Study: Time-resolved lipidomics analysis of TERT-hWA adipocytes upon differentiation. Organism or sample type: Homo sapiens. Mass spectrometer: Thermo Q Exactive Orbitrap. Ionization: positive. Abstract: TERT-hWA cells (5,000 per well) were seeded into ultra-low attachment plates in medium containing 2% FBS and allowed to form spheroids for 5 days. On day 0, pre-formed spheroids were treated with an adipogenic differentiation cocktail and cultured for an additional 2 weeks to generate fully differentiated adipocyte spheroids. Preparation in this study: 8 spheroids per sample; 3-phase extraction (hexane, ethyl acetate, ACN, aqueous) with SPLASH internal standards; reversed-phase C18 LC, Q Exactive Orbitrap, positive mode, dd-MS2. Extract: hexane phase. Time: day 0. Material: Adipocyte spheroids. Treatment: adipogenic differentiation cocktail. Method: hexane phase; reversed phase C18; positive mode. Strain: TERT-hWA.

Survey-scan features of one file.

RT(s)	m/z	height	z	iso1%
652	819.531	7.6e4	-	-
652	272.259	6.4e4	-	-
654	793.539	1.3e5	-	-
654	963.588	1.0e5	-	-
654	736.512	8.4e4	-	-
654	541.451	6.6e4	-	-
654	271.153	4.0e4	-	-
657	763.554	7.8e4	-	-
657	670.150	7.0e4	-	-
660	563.822	5.7e4	-	-
660	582.863	4.4e4	-	-
660	578.374	4.4e4	-	-
660	421.889	4.3e4	-	-
662	849.603	1.5e5	1	51
662	668.620	5.2e4	-	-
662	416.813	3.9e4	-	-
665	566.479	1.9e5	-	-
665	808.551	1.1e5	1	46
665	571.435	9.2e4	-	-
665	594.511	6.6e4	-	-
665	776.807	4.8e4	-	-
665	480.158	4.7e4	-	-
665	509.505	3.4e4	-	-
668	462.147	5.4e4	-	-
668	288.922	3.9e4	-	-
671	1072.309	1.4e5	1	105
673	339.142	4.6e4	-	-
673	450.322	3.3e4	-	-
676	515.413	8.9e4	-	-
676	590.398	8.3e4	-	-
676	518.515	6.9e4	-	-
676	505.364	5.5e4	-	-
676	576.557	5.3e4	-	-
676	375.067	3.3e4	-	-
676	555.177	3.2e4	-	-
679	576.477	1.7e5	1	39
679	553.370	1.6e5	-	-
679	583.578	1.1e5	-	-
679	328.321	4.4e4	-	-
679	415.186	3.8e4	-	-
679	635.880	3.8e4	-	-
681	567.439	1.1e5	-	-
681	562.484	9.9e4	-	-
681	376.060	8.5e4	-	-
681	417.378	5.9e4	-	-
681	364.234	4.4e4	-	-
681	300.254	3.8e4	-	-
681	360.851	3.7e4	-	-
681	397.184	3.5e4	-	-
681	330.170	3.3e4	-	-
681	328.249	3.0e4	-	-
684	538.800	5.3e4	-	-
684	484.801	3.8e4	-	-
687	280.838	4.5e4	-	-
687	381.189	3.7e4	-	-
687	312.253	3.3e4	-	-
687	407.282	3.3e4	-	-
689	326.269	4.0e4	-	-
689	348.826	3.7e4	-	-
689	299.258	3.6e4	-	-
689	390.249	3.5e4	-	-
689	312.230	3.4e4	-	-
689	329.230	3.3e4	-	-
689	422.385	3.2e4	-	-
692	727.470	1.5e5	1	51
692	722.515	1.5e5	-	-
692	845.800	4.0e4	-	-
692	306.852	3.5e4	-	-
692	1032.775	2.9e4	-	-
695	541.403	1.9e5	1	36
695	548.505	1.8e5	1	35
695	708.820	5.2e4	-	-
695	389.347	3.9e4	-	-
697	738.625	9.4e4	1	45
697	643.492	5.7e4	-	-
697	323.147	5.2e4	-	-
697	567.419	4.7e4	-	-
697	954.757	3.8e4	-	-
697	406.245	3.4e4	-	-
697	631.810	3.4e4	-	-
700	644.496	7.0e4	-	-
700	604.791	4.8e4	-	-
700	360.311	4.0e4	-	-
700	311.185	3.0e4	-	-
703	325.221	1.5e5	-	-
703	908.239	1.3e5	1	71
703	569.455	7.3e4	-	-
703	517.462	6.2e4	-	-
703	513.372	5.8e4	-	-
703	269.075	5.1e4	-	-
703	283.116	4.0e4	-	-
705	760.531	1.9e5	1	55
705	639.497	1.8e5	-	-
705	662.573	1.3e5	-	-
705	737.455	9.6e4	-	-
705	271.033	6.5e4	-	-
705	753.428	6.2e4	-	-
705	448.351	3.9e4	-	-
705	384.348	3.8e4	-	-
708	252.181	3.3e4	-	-
708	360.238	3.3e4	-	-
708	342.301	3.1e4	-	-
711	799.528	1.7e5	1	65
711	794.573	1.5e5	1	67
711	848.273	1.0e5	-	-
711	822.604	9.5e4	-	-
711	334.332	8.2e4	-	-
711	332.006	3.3e4	-	-
713	546.489	9.1e4	-	-
713	525.301	7.5e4	-	-
713	666.532	7.2e4	-	-
713	671.486	7.1e4	-	-
713	618.568	6.2e4	-	-
713	421.889	3.5e4	-	-
713	479.395	3.1e4	-	-
716	568.579	2.0e5	-	-
716	610.625	1.4e5	1	42
716	1096.047	1.1e5	-	-
716	596.610	9.0e4	-	-
716	949.795	5.8e4	-	-
716	536.804	5.1e4	-	-
716	702.537	4.6e4	-	-
716	787.842	4.5e4	-	-
716	304.212	4.2e4	-	-
716	292.864	3.9e4	-	-
716	439.872	3.9e4	-	-
716	286.202	3.9e4	-	-
716	674.776	3.7e4	-	-
716	888.767	3.7e4	-	-
719	532.531	8.1e4	-	-
719	318.228	5.4e4	-	-
719	400.828	5.3e4	-	-
719	283.190	4.5e4	-	-
719	373.140	4.3e4	-	-
719	536.879	3.9e4	-	-
721	712.234	1.1e5	-	-
721	675.518	5.8e4	-	-
721	567.892	5.6e4	-	-
721	553.198	5.0e4	3	147
721	265.180	4.6e4	-	-
721	497.425	4.5e4	-	-
721	319.285	3.7e4	-	-
721	409.234	3.6e4	-	-
721	844.793	3.4e4	-	-
724	615.476	2.3e5	1	51
724	552.536	1.8e5	1	41
724	646.521	8.8e4	-	-
724	393.288	5.9e4	-	-
724	635.880	3.5e4	-	-
724	260.194	3.1e4	-	-
727	763.527	6.3e4	-	-
727	297.169	3.6e4	-	-
727	332.999	3.4e4	-	-
729	474.489	6.4e4	-	-
729	574.484	6.3e4	-	-
729	279.180	3.6e4	-	-
729	381.341	3.6e4	-	-
732	1117.748	1.0e5	1	73
732	529.462	5.5e4	-	-
732	288.217	5.0e4	-	-
735	715.473	2.0e5	-	-
735	563.466	1.1e5	-	-
735	760.531	5.8e4	-	-
735	273.139	3.3e4	-	-
735	489.877	3.3e4	-	-
735	384.348	3.2e4	-	-
737	717.388	2.2e5	1	48
737	359.254	4.8e4	-	-
737	346.032	3.4e4	-	-
737	299.258	3.4e4	-	-
737	329.230	3.3e4	-	-
740	641.513	1.6e5	-	-
740	534.489	1.4e5	-	-
740	636.557	1.2e5	-	-
740	316.212	4.8e4	-	-
740	311.185	4.0e4	-	-
740	296.244	3.8e4	-	-
740	322.296	3.4e4	-	-
743	490.402	9.1e4	-	-
743	489.395	8.2e4	-	-
743	309.131	3.9e4	-	-
743	360.311	3.4e4	-	-
743	476.906	3.4e4	-	-
745	615.498	1.2e5	-	-
745	589.482	6.4e4	-	-
745	352.103	5.1e4	-	-
745	544.475	4.4e4	-	-
748	551.390	7.9e4	-	-
748	574.541	7.6e4	-	-
748	549.431	6.7e4	-	-
748	399.179	5.1e4	-	-
751	751.563	5.1e4	-	-
751	409.272	4.5e4	-	-
751	283.116	4.3e4	-	-
751	536.879	3.9e4	-	-
751	317.136	3.9e4	-	-
751	703.547	3.8e4	-	-
751	582.864	3.6e4	-	-
751	327.382	3.5e4	-	-
751	375.067	3.3e4	-	-
753	694.563	2.2e5	1	46
753	255.059	2.2e5	-	-
753	553.461	1.8e5	-	-
753	545.458	1.5e5	-	-
753	340.930	4.6e4	-	-
753	431.238	3.7e4	-	-
753	360.851	3.4e4	-	-
756	442.302	6.4e4	-	-
756	283.152	5.7e4	-	-
756	295.116	4.1e4	-	-
756	421.889	3.7e4	-	-
756	283.176	3.6e4	-	-
756	444.287	3.4e4	-	-
759	358.251	1.9e5	-	-
759	797.513	6.4e4	-	-
761	267.121	7.7e4	-	-
761	381.189	4.1e4	-	-
764	551.552	6.9e4	-	-
764	820.588	6.9e4	-	-
764	787.842	4.1e4	-	-
764	276.181	4.0e4	-	-
764	265.180	3.9e4	-	-
767	408.231	1.2e5	-	-
767	983.260	9.6e4	1	88
767	369.189	5.1e4	-	-
767	759.535	5.0e4	-	-
767	385.184	5.0e4	-	-
767	350.218	4.2e4	-	-
767	261.131	3.4e4	-	-
767	555.178	3.3e4	-	-
767	407.283	3.3e4	-	-
769	529.463	2.1e5	-	-
769	678.528	1.9e5	-	-
769	416.374	1.8e5	-	-
769	299.258	1.7e5	-	-
769	1000.819	1.2e5	1	67
769	346.333	1.2e5	-	-
769	1198.093	1.1e5	-	-
769	588.558	9.9e4	-	-
769	733.538	9.5e4	1	50
769	625.508	8.7e4	-	-
769	654.548	8.7e4	-	-
769	325.163	5.4e4	-	-
769	268.176	4.8e4	-	-
769	427.847	4.4e4	-	-
769	343.173	4.1e4	-	-
772	597.486	1.3e5	-	-
772	740.641	9.9e4	-	-
772	448.292	5.7e4	-	-
772	352.248	4.5e4	-	-
772	408.311	4.0e4	-	-
775	414.184	1.6e5	-	-
775	341.158	5.9e4	-	-
775	777.623	4.9e4	-	-
775	327.179	4.8e4	-	-
775	304.212	4.7e4	-	-
775	478.179	4.5e4	-	-
775	281.136	3.6e4	-	-
780	775.531	2.1e5	1	61
780	385.154	5.3e4	-	-
780	378.358	5.1e4	-	-
783	943.737	1.6e5	-	-
783	640.835	6.1e4	-	-
783	252.217	6.0e4	-	-
783	257.100	5.2e4	-	-
783	286.274	5.1e4	-	-
785	488.504	7.6e4	-	-
785	777.814	6.3e4	-	-
785	352.234	5.1e4	-	-
785	408.333	4.9e4	-	-
788	618.544	1.9e5	1	41
788	1083.932	1.5e5	1	80
788	938.781	1.3e5	-	-
788	1099.903	1.2e5	-	-
788	750.560	9.9e4	-	-
788	752.792	9.2e4	-	-
788	384.348	7.7e4	-	-
788	538.165	7.4e4	-	-
788	407.281	7.2e4	-	-
788	462.147	6.7e4	-	-
788	355.281	6.6e4	-	-
788	300.181	6.5e4	-	-
788	514.877	6.1e4	-	-
788	310.223	5.3e4	-	-
791	781.518	2.0e5	-	-
791	604.565	1.7e5	-	-
791	623.503	1.7e5	1	43
791	782.521	1.6e5	-	-
791	393.289	1.1e5	-	-
791	641.839	9.9e4	-	-
791	540.480	9.8e4	-	-
791	429.320	8.9e4	-	-
791	664.588	7.7e4	-	-
791	820.779	7.5e4	-	-
791	468.891	7.5e4	-	-
791	346.223	7.1e4	-	-
791	399.251	6.6e4	-	-
791	470.813	6.1e4	-	-
791	278.269	6.0e4	-	-
791	400.233	6.0e4	-	-
791	456.231	6.0e4	-	-
791	272.222	5.2e4	-	-
791	327.382	4.8e4	-	-
791	776.805	4.5e4	-	-
791	260.194	4.4e4	-	-
793	786.254	1.8e5	-	-
793	406.281	1.5e5	-	-
793	417.378	6.6e4	-	-
793	319.284	5.8e4	-	-
793	389.346	5.8e4	-	-
793	261.131	5.3e4	-	-
793	253.216	5.0e4	-	-
793	381.341	3.9e4	-	-
796	530.516	1.1e5	-	-
796	944.739	1.1e5	-	-
796	630.805	7.9e4	-	-
796	723.515	6.4e4	-	-
796	300.217	6.2e4	-	-
796	564.501	5.3e4	-	-
796	888.766	4.5e4	-	-
796	265.142	4.1e4	-	-
799	727.470	8.6e4	-	-
801	594.510	2.1e5	-	-
801	600.468	1.8e5	-	-
801	615.438	8.1e4	-	-
801	448.292	4.6e4	-	-
801	830.809	4.5e4	-	-
804	717.449	1.9e5	1	60
804	716.468	1.6e5	-	-
804	739.434	1.5e5	1	59
804	622.542	9.2e4	-	-
804	583.598	8.6e4	-	-
804	606.789	4.8e4	-	-
807	743.502	2.3e5	1	50
807	766.579	1.5e5	1	46
807	755.409	1.1e5	-	-
807	776.534	1.0e5	-	-
807	421.889	3.9e4	-	-
809	738.547	1.9e5	1	67
809	652.673	1.5e5	1	43
809	638.658	1.3e5	1	46
809	759.476	1.2e5	-	-
809	596.610	7.8e4	-	-
809	624.642	5.9e4	-	-
812	767.619	5.7e4	-	-
812	258.170	4.6e4	-	-
812	277.142	4.0e4	-	-
815	818.190	2.2e5	1	70
815	662.573	2.1e5	1	40
815	683.503	7.2e4	-	-
815	702.413	3.6e4	-	-
818	612.557	2.3e5	1	44
818	633.486	7.7e4	-	-
818	352.234	5.3e4	-	-
820	672.778	4.7e4	-	-
820	322.223	4.5e4	-	-
823	583.450	9.1e4	-	-
823	783.534	7.5e4	-	-
823	778.578	6.7e4	-	-
823	304.212	4.6e4	-	-
826	586.541	7.8e4	-	-
826	364.234	5.5e4	-	-
826	502.520	4.0e4	-	-
826	309.284	4.0e4	-	-
828	1056.278	7.6e4	1	101
828	334.223	5.9e4	-	-
828	455.314	4.5e4	-	-
828	286.275	4.3e4	-	-
828	606.788	4.1e4	-	-
831	726.288	1.8e5	1	64
831	316.212	5.1e4	-	-
831	954.756	4.9e4	-	-
831	420.260	4.3e4	-	-
834	575.317	1.1e5	-	-
836	397.184	3.8e4	-	-
839	668.596	1.1e5	1	40
839	427.246	4.7e4	-	-
839	489.877	4.7e4	-	-
839	319.285	3.6e4	-	-
842	646.615	7.3e4	-	-
842	258.207	3.8e4	-	-
844	290.196	6.9e4	-	-
847	792.672	2.0e5	1	42
847	797.628	2.0e5	1	51
847	804.594	1.3e5	1	59
847	781.518	8.2e4	-	-
847	776.563	8.1e4	-	-
847	813.601	5.9e4	-	-
849	269.075	5.6e4	-	-
849	278.269	4.3e4	-	-
849	312.253	3.8e4	-	-
852	766.657	4.8e4	-	-
852	278.132	4.0e4	-	-
855	771.612	6.2e4	-	-
855	310.223	5.0e4	-	-
855	381.341	3.5e4	-	-
858	481.285	9.2e4	-	-
858	563.822	4.1e4	-	-
860	783.534	1.2e5	-	-
860	594.583	8.4e4	-	-
